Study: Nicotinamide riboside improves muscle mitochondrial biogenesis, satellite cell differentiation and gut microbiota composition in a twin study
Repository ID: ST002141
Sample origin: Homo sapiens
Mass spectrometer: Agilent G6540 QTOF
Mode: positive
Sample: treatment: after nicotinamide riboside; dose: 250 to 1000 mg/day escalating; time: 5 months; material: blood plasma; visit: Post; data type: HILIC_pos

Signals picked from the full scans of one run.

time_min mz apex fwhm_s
0.69 740.555 3.5e3 2
0.70 758.569 5.6e6 2
0.70 760.582 2.1e6 2
0.70 756.554 4.0e5 2
0.70 1516.130 2.6e5 2
0.70 1540.127 1.6e5 2
0.70 1538.112 7.0e4 2
0.70 1514.111 4.1e4 2
0.70 400.342 1.6e4 2
0.70 1522.154 9.9e3 2
0.70 1530.142 8.8e3 3
0.70 1502.124 7.2e3 2
0.70 125.000 5.2e3 3
0.70 716.554 3.5e3 5
0.70 719.568 3.0e3 3
0.70 1500.120 2.8e3 3
0.71 732.554 2.6e5 2
0.71 730.539 1.4e5 2
0.71 185.129 5.3e4 2
0.71 706.539 5.2e4 2
0.71 195.123 2.7e4 3
0.71 754.543 2.7e4 3
0.71 1490.112 2.4e4 2
0.71 704.523 2.2e4 2
0.71 735.570 2.0e4 2
0.71 1488.097 1.3e4 2
0.71 720.559 7.8e3 2
0.71 398.327 7.1e3 2
0.71 1536.124 6.1e3 4
0.71 1464.097 5.5e3 2
0.71 126.092 3.8e3 2
0.71 212.149 3.7e3 4
0.71 1462.085 3.2e3 2
0.71 123.055 2.5e3 4
0.71 396.312 2.3e3 3
0.72 370.296 5.0e4 2
0.72 748.532 3.7e4 2
0.72 750.545 3.4e4 2
0.72 358.297 2.6e4 2
0.72 372.311 1.3e4 2
0.72 1342.839 1.1e4 2
0.72 392.281 9.2e3 2
0.72 1508.109 7.8e3 2
0.72 122.096 7.4e3 13
0.72 679.512 5.3e3 2
0.72 777.569 4.7e3 2
0.72 1507.104 4.4e3 2
0.72 1534.125 4.4e3 3
0.72 394.297 4.1e3 2
0.72 168.124 2.6e3 3
0.73 585.273 5.0e4 2
0.73 724.530 2.5e4 2
0.73 368.281 2.2e4 2
0.73 184.170 2.2e4 2
0.73 464.388 1.9e4 2
0.73 570.311 1.7e4 2
0.73 722.514 1.6e4 2
0.73 356.281 1.2e4 3
0.73 151.097 5.9e3 3
0.73 820.608 4.7e3 7
0.73 174.149 4.1e3 2
0.73 128.108 3.9e3 2
0.73 1366.837 3.8e3 2
0.73 1482.092 3.1e3 3
0.74 344.280 3.4e4 3
0.74 114.091 1.1e4 7
0.74 142.159 3.2e3 2
0.74 802.596 2.8e3 4
0.74 624.323 2.3e3 2
0.75 776.578 1.5e4 3
0.75 765.530 9.4e3 2
0.75 366.264 7.6e3 3
0.75 775.575 6.3e3 3
0.75 136.112 3.7e3 17
0.75 700.528 3.2e3 3
0.76 342.264 5.2e4 2
0.76 138.128 6.1e3 2
0.76 740.524 5.8e3 2
0.77 394.353 4.2e3 43
0.78 340.248 6.6e3 4
0.78 192.139 2.4e3 5
0.79 408.369 3.0e3 39
0.80 416.353 3.0e3 2
0.80 752.553 2.8e3 4
0.81 328.248 2.6e4 4
0.82 316.249 8.5e4 4
0.82 153.066 6.0e4 3
0.82 140.143 1.7e4 3
0.83 146.081 6.0e3 3
0.83 764.528 4.6e3 3
0.85 338.233 4.8e3 4
0.85 136.039 4.6e3 2
0.85 490.353 3.8e3 5
0.86 314.233 5.5e4 3
0.86 174.149 4.6e4 3
0.86 284.171 1.7e4 2
0.86 267.144 8.5e3 2
0.86 190.144 3.3e3 3
0.86 103.955 3.0e3 17
0.86 284.295 3.0e3 37
0.86 172.133 2.5e3 3
0.87 183.113 4.0e3 3
0.87 158.154 3.3e3 18
0.87 198.128 3.2e3 37
0.87 633.255 2.2e3 6
0.88 124.112 3.0e3 3
0.88 468.389 2.3e3 50
0.89 184.170 8.7e4 3
0.89 146.980 4.4e3 18
0.89 601.265 3.9e3 6
0.89 228.196 3.3e3 18
0.89 442.353 2.9e3 4
0.90 312.218 2.3e4 3
0.90 302.218 1.4e4 3
0.90 96.044 5.2e3 2
0.90 160.097 4.0e3 3
0.91 156.138 5.9e3 3
0.91 339.345 3.2e3 31
0.91 805.621 2.9e3 6
0.92 811.670 6.1e4 6
0.92 813.684 4.2e4 6
0.92 809.653 1.1e4 5
0.92 799.669 7.1e3 6
0.92 807.633 3.6e3 5
0.92 797.650 3.2e3 5
0.93 785.653 3.5e4 5
0.93 787.663 1.0e4 6
0.93 121.051 7.0e3 18
0.93 416.339 2.6e3 3
0.94 288.217 6.3e4 3
0.94 783.635 7.9e3 5
0.94 922.010 5.6e3 19
0.94 414.320 3.3e3 4
0.94 663.454 2.8e3 19
0.95 310.202 5.5e4 3
0.95 757.622 2.0e4 5
0.95 759.633 1.2e4 6
0.95 190.144 4.9e3 3
0.95 276.198 3.6e3 4
0.95 781.618 3.5e3 5
0.95 125.107 2.4e3 21
0.96 150.058 1.2e4 2
0.96 86.060 4.9e3 3
0.96 755.605 3.5e3 6
0.97 202.181 4.1e3 3
0.97 412.305 2.9e3 4
0.97 116.107 2.8e3 2
0.98 731.605 3.4e4 5
0.98 666.333 1.9e4 4
0.98 338.342 1.2e4 33
0.98 144.982 8.7e3 18
0.98 310.311 4.2e3 36
0.98 342.185 3.8e3 3
0.98 199.107 3.6e3 4
0.99 729.591 5.9e4 5
0.99 727.575 1.1e4 5
0.99 241.093 4.9e3 2
1.00 386.290 1.1e4 3
1.00 388.306 7.0e3 4
1.00 717.589 6.1e3 6
1.00 715.574 3.7e3 5
1.01 725.557 5.6e3 4
1.01 144.138 2.9e3 3
1.02 703.577 3.6e5 6
1.02 701.561 1.5e5 5
1.02 184.074 4.6e3 7
1.03 384.275 2.5e3 4
1.05 286.202 1.4e5 4
1.05 61.039 2.9e4 3
1.05 121.072 5.9e3 3
1.06 418.207 2.4e3 4
1.07 689.560 2.0e4 6
1.08 675.545 7.8e4 5
1.09 673.528 1.7e4 5
1.10 661.527 2.6e3 5
1.11 360.275 8.4e3 3
1.11 142.123 4.5e3 6
1.11 482.405 4.0e3 47
1.12 647.513 8.7e3 4
1.12 220.119 4.3e3 3
1.13 358.258 3.8e3 4
1.14 120.065 4.2e3 4
1.15 139.050 6.0e3 3
1.15 284.186 3.4e3 4
1.16 508.376 8.3e3 4
1.17 260.186 2.0e4 3
1.17 192.159 1.9e4 4
1.17 550.386 4.7e3 5
1.18 438.379 4.5e3 45
1.18 151.096 2.3e3 16
1.19 568.340 3.4e4 4
1.19 570.354 7.9e3 4
1.19 506.360 6.7e3 4
1.20 494.360 3.8e3 4
1.21 544.340 7.4e4 4
1.21 548.368 5.6e3 4
1.22 524.372 3.0e5 4
1.22 546.354 3.8e4 4
1.22 1047.732 6.7e3 3
1.22 1067.701 3.9e3 4
